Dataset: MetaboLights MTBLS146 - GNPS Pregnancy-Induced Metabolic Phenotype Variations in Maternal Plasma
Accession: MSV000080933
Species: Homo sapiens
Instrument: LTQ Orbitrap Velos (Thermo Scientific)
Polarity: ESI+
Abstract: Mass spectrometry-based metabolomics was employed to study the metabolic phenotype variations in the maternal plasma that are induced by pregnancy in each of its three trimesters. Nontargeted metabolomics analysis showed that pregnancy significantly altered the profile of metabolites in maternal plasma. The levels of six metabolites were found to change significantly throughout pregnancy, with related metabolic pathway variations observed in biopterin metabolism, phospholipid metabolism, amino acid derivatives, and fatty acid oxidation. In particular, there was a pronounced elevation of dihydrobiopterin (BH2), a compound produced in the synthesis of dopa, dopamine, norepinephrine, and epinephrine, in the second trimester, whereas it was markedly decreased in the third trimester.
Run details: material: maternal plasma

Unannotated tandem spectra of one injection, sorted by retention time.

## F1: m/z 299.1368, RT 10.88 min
|mz|INTENSITY|
|:-:|:-:|
|198.093|60|
|211.106|51|
|212.136|72|
|225.148|78|
|226.133|130|
|227.136|54|
|238.178|67|
|239.152|165|
|240.140|240|
|253.202|46|
|254.159|156|
|255.181|175|
|256.187|74|
|257.161|167|
|269.183|46|
|271.196|999|
|272.187|132|
|281.201|79|
|282.154|148|
|284.147|261|
|285.174|47|

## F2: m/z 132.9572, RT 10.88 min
|mz|INTENSITY|
|:-:|:-:|
|86.123|57|
|87.107|77|
|88.115|77|
|88.970|842|
|93.122|58|
|101.030|777|
|105.106|999|
|105.996|35|

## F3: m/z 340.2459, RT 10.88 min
|mz|INTENSITY|
|:-:|:-:|
|109.128|32|
|119.105|45|
|121.110|35|
|137.097|127|
|144.078|91|
|151.145|140|
|161.120|96|
|175.228|110|
|179.103|281|
|185.150|35|
|197.110|311|
|203.121|54|
|217.186|47|
|235.183|65|
|245.204|35|
|263.206|66|
|281.225|999|
|322.341|41|

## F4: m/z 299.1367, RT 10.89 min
|mz|INTENSITY|
|:-:|:-:|
|197.098|30|
|198.103|66|
|210.201|31|
|211.126|53|
|212.108|92|
|225.150|75|
|226.124|136|
|227.160|56|
|238.174|83|
|239.149|188|
|240.159|244|
|253.186|49|
|254.154|165|
|255.214|167|
|256.179|79|
|257.185|176|
|269.205|50|
|271.204|999|
|272.195|144|
|281.159|103|
|282.168|158|
|284.160|302|
|285.157|37|

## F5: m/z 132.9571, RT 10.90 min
|mz|INTENSITY|
|:-:|:-:|
|87.076|69|
|88.026|72|
|88.958|692|
|93.106|44|
|101.034|722|
|105.078|999|

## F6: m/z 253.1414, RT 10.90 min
|mz|INTENSITY|
|:-:|:-:|
|79.080|37|
|91.085|67|
|93.104|65|
|105.093|116|
|107.100|40|
|119.127|110|
|121.097|43|
|129.083|79|
|133.081|117|
|143.115|56|
|145.101|249|
|147.148|999|
|157.097|70|
|161.107|291|
|171.113|426|
|175.108|66|
|189.106|462|
|199.062|54|
|207.105|112|
|217.242|72|
|225.111|47|
|235.211|157|

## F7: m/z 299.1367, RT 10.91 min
|mz|INTENSITY|
|:-:|:-:|
|198.095|78|
|211.084|49|
|212.124|79|
|225.081|76|
|226.103|136|
|227.114|51|
|238.139|80|
|239.153|211|
|240.141|243|
|241.135|41|
|253.154|49|
|254.159|175|
|255.202|182|
|256.163|59|
|257.181|190|
|269.183|33|
|271.180|999|
|272.169|137|
|281.174|111|
|282.165|183|
|283.159|31|
|284.167|270|
|285.190|39|

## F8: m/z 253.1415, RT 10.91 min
|mz|INTENSITY|
|:-:|:-:|
|91.103|68|
|93.079|62|
|105.110|119|
|107.118|32|
|119.095|114|
|121.122|43|
|129.084|78|
|131.115|32|
|133.134|116|
|143.133|64|
|145.127|236|
|147.130|999|
|157.141|55|
|161.155|244|
|171.114|415|
|175.122|69|
|189.102|434|
|199.106|36|
|207.165|115|
|217.169|65|
|225.058|34|
|235.183|138|

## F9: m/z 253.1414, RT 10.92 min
|mz|INTENSITY|
|:-:|:-:|
|91.092|56|
|93.123|88|
|105.103|113|
|119.137|103|
|121.105|61|
|129.085|65|
|131.103|34|
|133.131|111|
|143.089|61|
|145.129|242|
|147.130|999|
|157.110|58|
|161.150|262|
|165.188|30|
|171.114|421|
|175.150|65|
|189.090|434|
|199.114|59|
|207.124|135|
|217.165|81|
|235.149|157|

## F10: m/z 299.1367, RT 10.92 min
|mz|INTENSITY|
|:-:|:-:|
|198.156|63|
|211.164|55|
|212.162|84|
|225.179|63|
|226.155|153|
|227.181|52|
|238.215|78|
|239.198|175|
|240.208|224|
|253.232|66|
|254.206|164|
|255.240|185|
|256.236|62|
|257.247|148|
|269.253|49|
|271.246|999|
|272.222|116|
|281.255|94|
|282.237|164|
|284.236|280|
|285.200|40|

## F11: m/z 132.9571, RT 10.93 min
|mz|INTENSITY|
|:-:|:-:|
|86.119|36|
|87.037|91|
|88.085|59|
|88.976|906|
|91.126|73|
|101.065|729|
|105.120|999|

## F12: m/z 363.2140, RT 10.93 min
|mz|INTENSITY|
|:-:|:-:|
|121.158|128|
|147.174|47|
|169.128|31|
|171.149|37|
|175.161|35|
|187.163|35|
|201.167|38|
|209.164|41|
|211.192|30|
|223.186|55|
|225.205|54|
|239.219|43|
|241.256|86|
|243.237|36|
|249.260|81|
|251.245|83|
|253.263|30|
|263.281|51|
|265.271|33|
|267.299|315|
|269.289|151|
|273.276|32|
|279.275|85|
|281.279|171|
|285.291|61|
|291.291|165|
|297.300|230|
|299.322|67|
|309.319|626|
|315.328|80|
|327.340|999|
|345.346|570|

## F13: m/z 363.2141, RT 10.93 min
|mz|INTENSITY|
|:-:|:-:|
|121.121|127|
|147.166|55|
|171.154|41|
|175.127|37|
|185.111|30|
|201.152|39|
|209.186|44|
|223.172|57|
|225.169|45|
|227.208|31|
|231.211|36|
|239.265|46|
|241.232|98|
|243.237|31|
|249.232|87|
|251.238|90|
|263.254|67|
|267.267|310|
|269.242|179|
|279.267|92|
|281.248|178|
|285.277|57|
|287.275|34|
|291.277|165|
|297.301|248|
|299.316|64|
|309.309|654|
|315.286|79|
|327.280|999|
|327.954|46|
|345.292|612|

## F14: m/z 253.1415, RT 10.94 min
|mz|INTENSITY|
|:-:|:-:|
|91.072|72|
|105.120|123|
|119.128|111|
|121.040|52|
|129.092|69|
|131.160|33|
|133.122|105|
|143.127|49|
|145.116|270|
|147.127|999|
|157.115|72|
|161.119|271|
|171.139|390|
|175.071|52|
|189.107|431|
|199.146|53|
|207.108|120|
|217.159|89|
|225.134|32|
|235.161|142|

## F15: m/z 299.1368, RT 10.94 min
|mz|INTENSITY|
|:-:|:-:|
|198.137|48|
|211.270|45|
|212.145|64|
|225.072|76|
|226.166|112|
|227.191|58|
|238.158|65|
|239.154|187|
|240.180|193|
|241.244|36|
|253.252|51|
|254.197|157|
|255.223|167|
|256.224|58|
|257.219|164|
|269.284|48|
|271.248|999|
|272.232|147|
|281.273|103|
|282.220|134|
|283.156|33|
|284.188|267|
|285.205|42|

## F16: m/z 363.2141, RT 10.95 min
|mz|INTENSITY|
|:-:|:-:|
|121.086|129|
|147.099|41|
|171.073|39|
|173.147|43|
|175.089|37|
|187.085|35|
|201.131|35|
|207.100|32|
|209.106|53|
|223.168|70|
|225.231|56|
|239.231|36|
|241.184|95|
|243.225|30|
|249.197|94|
|251.191|91|
|263.215|51|
|267.217|318|
|269.231|131|
|273.276|31|
|279.256|65|
|281.238|180|
|285.255|59|
|291.235|189|
|297.252|231|
|299.191|62|
|309.249|610|
|315.256|75|
|327.282|999|
|345.223|534|

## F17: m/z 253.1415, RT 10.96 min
|mz|INTENSITY|
|:-:|:-:|
|119.158|95|
|121.152|52|
|129.099|92|
|143.144|55|
|145.142|249|
|147.167|999|
|157.135|57|
|161.128|300|
|171.160|406|
|175.126|50|
|189.129|428|
|199.138|52|
|207.157|133|
|217.214|78|
|235.170|170|

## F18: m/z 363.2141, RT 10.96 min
|mz|INTENSITY|
|:-:|:-:|
|121.103|132|
|147.087|41|
|175.218|37|
|185.133|37|
|187.128|39|
|201.225|35|
|209.235|45|
|223.178|58|
|225.195|57|
|231.200|34|
|239.263|47|
|241.209|88|
|243.248|33|
|249.239|85|
|251.283|75|
|263.212|50|
|267.285|278|
|269.262|160|
|279.264|87|
|281.242|143|
|285.304|52|
|291.281|157|
|297.294|230|
|299.283|63|
|309.299|648|
|327.306|999|
|345.287|559|

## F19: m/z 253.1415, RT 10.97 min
|mz|INTENSITY|
|:-:|:-:|
|79.102|51|
|93.131|80|
|119.126|121|
|121.112|53|
|129.086|85|
|131.112|38|
|133.152|134|
|135.170|36|
|143.137|56|
|145.143|261|
|147.120|999|
|157.122|64|
|161.118|309|
|171.109|463|
|175.170|67|
|189.106|460|
|199.067|51|
|207.146|143|
|217.182|86|
|225.103|51|
|235.165|160|

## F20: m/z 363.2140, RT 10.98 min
|mz|INTENSITY|
|:-:|:-:|
|121.103|118|
|135.114|31|
|147.183|32|
|175.077|36|
|185.108|32|
|209.100|34|
|223.165|56|
|225.159|54|
|239.200|38|
|241.231|82|
|243.263|38|
|249.188|80|
|251.198|82|
|263.327|46|
|267.226|294|
|269.248|164|
|273.333|31|
|279.250|93|
|281.234|155|
|285.240|55|
|291.351|173|
|297.241|232|
|299.268|64|
|309.286|599|
|315.284|76|
|327.276|999|
|345.269|552|

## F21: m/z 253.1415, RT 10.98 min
|mz|INTENSITY|
|:-:|:-:|
|79.112|36|
|91.096|68|
|93.101|77|
|105.119|117|
|107.103|37|
|119.130|101|
|129.107|89|
|143.170|45|
|145.126|231|
|147.173|999|
|157.206|69|
|161.145|260|
|171.161|437|
|175.107|54|
|189.156|469|
|199.079|39|
|207.152|148|
|217.141|85|
|225.147|47|
|235.184|171|

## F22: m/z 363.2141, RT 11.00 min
|mz|INTENSITY|
|:-:|:-:|
|121.077|117|
|171.161|38|
|173.116|33|
|175.089|33|
|185.111|30|
|187.163|35|
|201.098|38|
|209.102|32|
|223.163|51|
|225.128|60|
|239.217|32|
|241.176|93|
|243.278|46|
|249.167|88|
|251.189|84|
|263.322|50|
|265.316|32|
|267.230|266|
|269.272|153|
|273.289|38|
|279.240|80|
|281.223|148|
|285.251|52|
|291.237|172|
|297.245|211|
|299.256|59|
|300.370|40|
|309.259|612|
|315.250|72|
|327.274|999|
|345.286|559|

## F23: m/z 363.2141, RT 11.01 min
|mz|INTENSITY|
|:-:|:-:|
|121.117|135|
|171.160|32|
|173.129|31|
|175.153|36|
|183.139|31|
|185.155|30|
|187.229|40|
|201.202|37|
|207.139|32|
|209.151|48|
|223.199|49|
|225.170|64|
|239.211|53|
|241.249|89|
|243.296|39|
|249.248|89|
|251.283|96|
|267.250|301|
|269.269|165|
|273.207|34|
|279.228|78|
|281.265|176|
|285.304|63|
|291.288|213|
|297.276|251|
|299.259|80|
|309.308|697|
|315.253|84|
|327.280|999|
|327.924|42|
|335.265|31|
|345.309|629|

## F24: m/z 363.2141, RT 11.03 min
|mz|INTENSITY|
|:-:|:-:|
|121.146|112|
|147.135|41|
|171.137|39|
|173.154|32|
|187.128|35|
|201.189|32|
|209.177|47|
|223.192|54|
|225.207|57|
|239.220|37|
|241.268|68|
|249.260|77|
|251.253|70|
|263.249|37|
|265.231|31|
|267.260|276|
|269.284|128|
|279.237|87|
|281.278|146|
|285.266|57|
|291.285|159|
|297.309|191|
|299.375|60|
|309.294|576|
|315.311|63|
|327.343|999|
|345.289|537|

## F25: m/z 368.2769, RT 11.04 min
|mz|INTENSITY|
|:-:|:-:|
|109.139|57|
|119.108|67|
|121.104|45|
|123.152|120|
|133.093|155|
|137.101|39|
|144.105|47|
|147.141|112|
|151.125|44|
|157.026|94|
|161.108|55|
|163.156|56|
|165.138|46|
|189.153|999|
|207.167|378|
|253.233|33|
|309.269|172|

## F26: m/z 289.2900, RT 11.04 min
|mz|INTENSITY|
|:-:|:-:|
|88.104|300|
|106.138|847|
|107.103|73|
|244.290|65|
|270.339|999|
|271.341|205|

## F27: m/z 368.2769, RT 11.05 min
|mz|INTENSITY|
|:-:|:-:|
|109.105|59|
|119.127|76|
|123.122|113|
|133.100|170|
|144.059|48|
|147.119|130|
|151.120|41|
|157.051|115|
|161.120|73|
|163.213|75|
|165.197|54|
|189.104|999|
|207.130|420|
|253.143|40|
|309.255|185|

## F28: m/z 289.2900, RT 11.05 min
|mz|INTENSITY|
|:-:|:-:|
|88.109|426|
|106.138|999|
|107.139|71|
|271.341|361|

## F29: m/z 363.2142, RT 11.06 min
|mz|INTENSITY|
|:-:|:-:|
|121.127|181|
|147.188|64|
|171.213|57|
|173.180|55|
|175.208|62|
|185.152|76|
|187.143|57|
|199.251|44|
|201.101|57|
|209.196|89|
|211.238|41|
|213.260|44|
|223.195|105|
|225.249|106|
|227.217|45|
|231.169|54|
|239.204|77|
|241.252|135|
|243.252|70|
|249.285|143|
|251.235|128|
|263.258|88|
|265.284|54|
|267.280|481|
|269.271|253|
|273.265|60|
|279.282|139|
|281.274|278|
|285.311|107|
|287.264|44|
|291.319|255|
|297.326|367|
|299.342|99|
|309.305|999|
|315.302|137|
|345.338|957|

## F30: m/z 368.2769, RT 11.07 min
|mz|INTENSITY|
|:-:|:-:|
|109.117|67|
|119.097|85|
|121.128|52|
|123.088|126|
|133.132|154|
|137.094|32|
|144.135|52|
|147.146|125|
|151.107|34|
|157.062|125|
|161.188|58|
|163.177|76|
|165.176|53|
|189.163|999|
|207.175|395|
|253.207|37|
|309.302|195|

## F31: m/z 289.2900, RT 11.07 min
|mz|INTENSITY|
|:-:|:-:|
|88.134|244|
|89.153|30|
|102.164|116|
|106.123|564|
|107.131|74|
|244.372|87|
|245.367|34|
|270.395|999|
|271.379|439|

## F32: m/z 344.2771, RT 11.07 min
|mz|INTENSITY|
|:-:|:-:|
|183.155|185|
|284.318|104|
|285.283|999|
|326.282|36|

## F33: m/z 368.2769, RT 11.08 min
|mz|INTENSITY|
|:-:|:-:|
|121.159|48|
|123.161|104|
|133.127|172|
|137.133|35|
|144.132|43|
|147.168|117|
|157.057|101|
|161.181|67|
|165.188|63|
|189.184|999|
|207.183|399|
|253.242|33|
|309.303|190|

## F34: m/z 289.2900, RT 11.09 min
|mz|INTENSITY|
|:-:|:-:|
|88.108|395|
|106.138|999|
|107.099|143|

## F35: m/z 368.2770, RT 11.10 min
|mz|INTENSITY|
|:-:|:-:|
|107.141|32|
|109.119|64|
|119.113|101|
|121.144|47|
|123.134|109|
|133.110|166|
|137.106|37|
|147.184|119|
|151.183|40|
|157.032|120|
|161.193|84|
|163.109|66|
|165.100|53|
|189.150|999|
|207.157|371|
|213.074|31|
|309.267|177|

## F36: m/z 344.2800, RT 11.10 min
|mz|INTENSITY|
|:-:|:-:|
|183.200|220|
|240.252|43|
|284.312|150|
|285.277|999|
|326.332|39|

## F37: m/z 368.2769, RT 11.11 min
|mz|INTENSITY|
|:-:|:-:|
|109.109|56|
|119.102|84|
|121.108|45|
|123.124|118|
|133.126|162|
|144.065|38|
|147.111|133|
|157.039|113|
|161.111|71|
|163.158|60|
|165.126|56|
|189.154|999|
|207.160|446|
|253.240|38|
|309.275|160|

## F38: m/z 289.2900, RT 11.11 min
|mz|INTENSITY|
|:-:|:-:|
|88.140|254|
|102.151|127|
|106.137|589|
|107.091|86|
|244.335|72|
|270.388|999|
|271.375|447|

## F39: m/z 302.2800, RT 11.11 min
|mz|INTENSITY|
|:-:|:-:|
|103.098|44|
|104.104|113|
|131.133|85|
|132.108|356|
|150.127|35|
|158.154|52|
|173.146|53|
|183.163|104|
|201.142|449|
|202.151|196|
|207.185|68|
|225.187|32|
|228.202|37|
|246.289|79|
|285.269|999|

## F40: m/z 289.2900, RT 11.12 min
|mz|INTENSITY|
|:-:|:-:|
|88.097|408|
|102.131|212|
|106.129|999|
|107.132|70|
|271.334|336|
